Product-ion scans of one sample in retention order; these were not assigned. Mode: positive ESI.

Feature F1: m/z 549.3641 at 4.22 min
549.363/100
547.285/7
547.404/5
529.281/5
309.164/5
184.073/5
547.350/5
283.158/4
547.229/4
513.302/4
179.112/3
195.110/3
135.077/3
531.259/3
261.147/3
269.103/3
473.223/3
511.301/3
546.265/3
167.095/3
211.171/3
497.302/3
381.682/2
495.310/2
253.148/2
390.120/2
477.260/2
494.010/2

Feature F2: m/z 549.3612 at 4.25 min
549.362/100
547.296/8
547.354/4
135.077/3
223.043/2
184.083/2
335.176/2
309.164/2
83.046/2
351.210/2
531.297/2
495.100/1
546.292/1
273.127/1
547.207/1
247.124/1
288.193/1
383.299/1
159.078/1
277.140/1
395.227/1
262.083/1
387.289/1
404.163/1
491.235/1
546.344/1
227.801/1
531.330/1

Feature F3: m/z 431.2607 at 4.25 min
431.261/100
429.239/4
429.189/3
245.137/3
174.097/3
217.175/3
386.281/3
301.162/3
359.139/3
415.223/3
184.110/2
310.125/2
285.115/2
86.059/2
211.084/2
292.125/2
142.947/2
155.102/2
169.088/2
195.136/2
199.143/2
165.069/2
193.120/2
246.071/2
258.135/2
269.072/2
170.109/2
197.102/2

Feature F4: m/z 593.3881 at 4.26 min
593.385/100
591.314/22
591.273/5
153.092/4
163.075/4
437.243/4
267.167/4
590.390/3
591.173/3
452.304/3
435.262/3
259.156/3
177.110/3
220.098/3
413.219/3
150.104/3
315.183/3
590.324/3
172.087/3
209.082/3
361.182/3
496.129/3
263.160/3
392.168/3
557.273/3
413.296/3
231.100/2
263.133/2

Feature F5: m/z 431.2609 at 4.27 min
431.260/100
415.239/7
277.209/5
183.101/5
395.245/5
167.107/4
167.071/4
429.227/4
395.285/4
384.721/3
304.024/3
386.762/3
215.060/3
266.188/3
429.177/3
97.065/3
311.142/3
315.157/3
125.094/3
245.134/3
322.714/3
183.136/3
383.143/3
107.039/3
319.150/3
83.046/3
193.117/3
223.174/3

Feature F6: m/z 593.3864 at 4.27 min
593.385/100
591.311/12
520.230/4
498.127/3
413.232/3
349.198/3
471.169/3
305.131/3
465.283/3
99.039/3
573.307/3
225.109/3
191.105/3
203.023/3
207.095/3
221.155/3
271.173/3
575.370/3
141.081/2
165.091/2
221.101/2
247.134/2
337.202/2
123.058/2
201.066/2
285.187/2
437.246/2
500.139/2

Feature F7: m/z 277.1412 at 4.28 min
277.142/100
105.061/13
210.115/13
107.085/11
221.159/11
160.057/11
267.071/10
191.099/9
237.078/9
242.151/9
225.088/9
201.103/9
230.196/8
266.072/8
148.080/8
266.125/8
233.077/8
248.199/8
151.109/7
205.078/7
209.158/7
236.973/7
113.963/7
219.096/7
159.025/6
173.134/6
245.061/6

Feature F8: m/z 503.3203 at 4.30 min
503.320/100
501.243/10
501.278/8
109.099/4
279.173/4
447.319/4
209.165/3
225.119/3
135.118/3
321.198/3
405.323/3
237.061/3
291.203/3
391.209/3
483.352/3
331.126/3
406.180/3
465.134/3
163.122/3
213.126/3
287.168/3
410.208/3
471.077/3
333.131/3
395.293/3
401.239/3
430.204/3
465.082/3

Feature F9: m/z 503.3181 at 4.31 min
503.317/100
501.282/7
501.315/5
135.116/4
227.134/3
501.247/3
119.083/3
299.150/3
289.146/3
223.104/3
243.055/2
500.272/2
225.095/2
213.082/2
219.145/2
485.254/2
133.097/2
293.179/2
283.114/2
487.334/2
459.564/2
204.152/2
284.118/2
365.145/2
117.063/2
212.128/2
443.239/2
469.292/2

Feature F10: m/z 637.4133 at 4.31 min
637.414/100
635.384/16
351.203/6
631.354/5
253.112/5
455.206/5
333.217/4
448.261/4
205.122/4
581.219/4
465.257/4
619.314/4
171.127/4
634.326/4
261.050/4
617.367/4
589.181/3
168.100/3
205.093/3
483.252/3
577.343/3
634.381/3
373.210/3
429.183/3
264.080/3
311.180/3
376.373/3
435.266/3

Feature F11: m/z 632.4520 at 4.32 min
630.328/100
629.326/79
597.333/70
151.076/60
117.090/57
292.044/57
612.376/56
375.216/48
220.100/46
489.293/46
127.062/44
377.152/44
599.341/44
151.099/42
130.016/40
153.083/40
245.148/40
336.204/40
369.189/38
393.169/37
517.281/37
539.771/37
576.180/37
615.442/37
502.690/35
560.280/35
107.081/34
159.116/34

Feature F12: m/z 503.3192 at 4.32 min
503.318/100
501.277/9
500.256/5
155.072/4
125.100/4
469.305/4
500.306/3
265.146/3
247.129/3
283.089/3
403.216/3
447.269/3
227.130/3
401.186/3
181.125/3
351.182/3
379.182/3
483.307/3
101.059/2
424.205/2
465.282/2
169.130/2
459.273/2
255.122/2
461.158/2
467.291/2
149.064/2
218.087/2

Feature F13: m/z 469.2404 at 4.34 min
469.234/100
467.252/60
467.220/42
109.024/17
253.123/17
85.063/14
152.118/13
339.108/12
307.192/11
453.325/11
237.088/11
148.082/10
209.151/10
407.239/10
127.067/10
184.110/10
467.339/10
371.142/10
133.093/9
219.176/9
365.245/9
389.726/9
390.677/9
99.053/9
123.117/9
191.076/9
355.240/9
407.194/9

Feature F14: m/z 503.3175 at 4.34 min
503.318/100
501.280/10
227.126/7
163.109/5
149.095/5
245.137/5
500.281/4
229.112/4
231.098/4
420.204/4
501.210/4
160.052/3
365.130/3
266.140/3
277.120/3
317.124/3
383.270/3
483.340/3
388.213/3
483.250/3
155.103/3
184.055/3
123.042/3
153.135/3
191.105/3
366.164/3
405.200/3
433.259/3

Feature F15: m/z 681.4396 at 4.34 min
681.440/100
678.393/12
679.313/8
679.375/8
352.218/6
379.147/6
677.410/6
493.191/6
665.386/6
102.056/5
273.105/5
351.216/5
167.098/5
213.102/4
217.102/4
334.151/4
345.127/4
395.254/4
637.339/4
93.068/4
427.726/4
364.219/4
424.215/4
556.220/4
617.198/4
152.063/4
233.080/4
346.702/4

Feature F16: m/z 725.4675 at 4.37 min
725.466/100
723.351/14
722.370/12
251.129/10
439.243/10
265.151/10
415.195/10
637.359/9
452.229/8
564.391/8
723.307/8
723.466/8
568.740/8
221.139/7
679.317/7
367.166/7
394.194/7
417.100/7
443.186/7
698.340/7
213.028/7
393.285/7
190.058/6
401.223/6
167.106/6
319.155/6
413.203/6
111.078/6

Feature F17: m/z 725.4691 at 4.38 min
725.469/100
184.073/16
723.485/14
651.323/13
482.774/11
415.207/11
203.096/10
253.090/10
381.156/10
151.066/10
548.807/9
399.714/9
137.067/9
436.189/9
458.244/9
104.104/8
271.079/8
458.715/8
197.127/8
213.114/8
387.203/8
634.425/8
127.111/8
297.198/8
337.176/8
351.129/8
95.046/7
247.119/7

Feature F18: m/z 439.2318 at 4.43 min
439.229/100
437.249/24
294.116/8
117.089/7
227.056/6
312.124/6
163.053/6
165.096/5
420.285/5
219.149/5
395.164/5
119.083/5
437.110/5
139.108/5
143.104/5
423.128/5
157.111/4
264.156/4
325.096/4
271.071/4
373.277/4
394.162/4
265.120/4
280.159/4
408.135/4
436.278/4
137.059/4
187.046/4

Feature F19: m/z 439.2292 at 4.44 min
439.231/100
437.247/24
294.115/15
437.278/14
211.092/12
153.090/10
225.101/8
267.117/8
436.291/8
295.112/7
163.104/7
312.123/7
437.204/6
133.067/6
179.066/6
311.151/6
229.145/6
251.135/6
122.078/6
223.123/5
327.164/5
423.335/5
424.231/5
423.112/5
95.083/5
193.085/5
246.020/5
336.190/5

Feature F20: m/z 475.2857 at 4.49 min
475.283/100
473.275/33
167.115/15
429.282/15
234.167/14
455.247/14
135.083/13
269.151/13
303.167/13
125.092/12
431.169/12
182.080/12
271.160/12
295.230/11
375.199/11
276.148/11
358.233/11
393.664/11
463.718/11
372.254/10
347.003/10
349.147/10
375.257/10
195.116/9
333.199/9
437.302/9
295.083/9
353.198/9

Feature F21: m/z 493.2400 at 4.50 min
493.242/100
491.291/31
305.137/17
457.261/11
249.112/10
490.220/10
490.282/9
237.111/9
311.166/9
165.126/8
333.167/8
137.058/8
403.159/7
411.146/7
443.290/7
240.103/7
295.836/7
442.243/6
491.221/6
225.104/6
155.108/6
378.817/6
460.761/6
461.343/6
201.107/6
258.186/6
310.245/6
123.039/6

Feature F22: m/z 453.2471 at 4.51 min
453.245/100
451.267/65
87.041/17
179.089/15
123.041/14
83.089/12
295.124/11
159.069/11
179.143/11
181.017/11
316.156/11
195.112/10
285.025/10
121.064/10
131.084/10
222.028/10
117.086/10
143.092/9
163.114/9
286.045/9
437.230/9
439.158/9
117.098/9
170.055/9
193.117/9
273.107/9
298.978/9
437.169/9

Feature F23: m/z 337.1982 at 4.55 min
337.196/100
335.218/93
335.175/27
209.077/14
246.966/12
215.136/11
321.170/11
195.998/11
318.214/11
203.050/11
318.245/11
269.123/10
125.130/9
150.005/9
191.018/9
279.205/9
308.899/9
139.074/8
181.127/8
224.113/8
301.181/8
301.222/8
207.134/8
305.194/8
116.986/8
317.187/8
189.126/7
225.080/7

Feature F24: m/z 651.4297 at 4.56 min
651.427/100
649.358/10
109.102/3
433.243/3
366.211/3
349.201/3
631.339/3
613.348/3
427.234/2
457.751/2
385.269/2
195.100/2
236.102/2
375.226/2
397.205/2
491.251/2
520.263/2
241.054/2
404.180/2
591.284/2
342.175/2
439.160/2
457.242/2
470.156/2
634.325/2
248.118/2
344.115/2
459.736/2

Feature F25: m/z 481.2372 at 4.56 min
481.240/100
479.275/20
123.037/18
125.056/18
147.116/17
155.008/17
153.090/15
379.214/13
368.167/13
121.062/12
200.095/12
212.120/12
219.113/12
335.175/12
297.106/12
395.236/12
415.226/12
95.080/11
227.051/11
447.296/11
271.223/11
139.046/11
461.323/11
109.099/10
183.102/10
193.117/10
479.334/10
157.104/9

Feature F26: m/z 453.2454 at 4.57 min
453.244/100
451.274/27
227.127/14
81.072/9
285.023/8
375.220/7
450.248/7
331.120/6
173.080/6
446.200/6
119.091/5
254.956/5
147.083/5
245.172/5
276.179/5
179.076/5
111.077/5
263.080/5
393.180/5
125.060/5
159.106/5
419.287/5
341.195/5
157.102/4
184.071/4
185.142/4
255.120/4
349.179/4

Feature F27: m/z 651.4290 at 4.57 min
651.427/100
649.355/15
349.200/7
496.232/4
323.150/4
636.330/4
171.116/4
293.103/4
357.094/4
227.134/4
648.362/4
118.993/3
237.096/3
352.193/3
472.262/3
554.307/3
127.080/3
181.132/3
231.124/3
249.059/3
323.175/3
342.661/3
397.685/3
649.269/3
336.404/3
337.082/3
249.135/3
329.144/3

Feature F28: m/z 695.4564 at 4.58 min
695.450/100
693.430/8
693.339/7
692.409/6
365.167/5
693.373/5
127.075/5
165.122/4
109.064/4
365.197/4
381.172/4
692.344/4
303.100/4
269.057/3
587.236/3
637.416/3
680.793/3
193.052/3
193.127/3
246.054/3
321.029/3
379.227/3
495.299/3
579.804/3
147.119/3
209.148/3
223.131/3
241.111/3

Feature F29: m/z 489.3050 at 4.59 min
489.305/100
487.309/7
155.105/7
487.231/7
487.263/6
303.177/6
227.124/5
205.119/5
316.098/5
319.216/4
341.207/4
410.680/4
433.206/4
455.366/4
109.101/4
333.160/4
239.143/4
423.317/4
471.309/4
159.108/4
223.100/4
374.154/4
149.129/4
161.125/4
425.211/4
355.192/4
137.062/4
214.118/4

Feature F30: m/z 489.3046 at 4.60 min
489.302/100
487.228/8
451.283/4
236.218/3
234.160/3
211.136/3
431.041/3
486.313/3
465.284/3
323.181/3
469.289/3
147.050/2
131.082/2
143.072/2
150.092/2
327.204/2
233.156/2
141.063/2
155.071/2
296.234/2
133.040/2
386.262/2
487.339/2
143.102/2
247.166/2
313.088/2
480.176/2
229.092/2
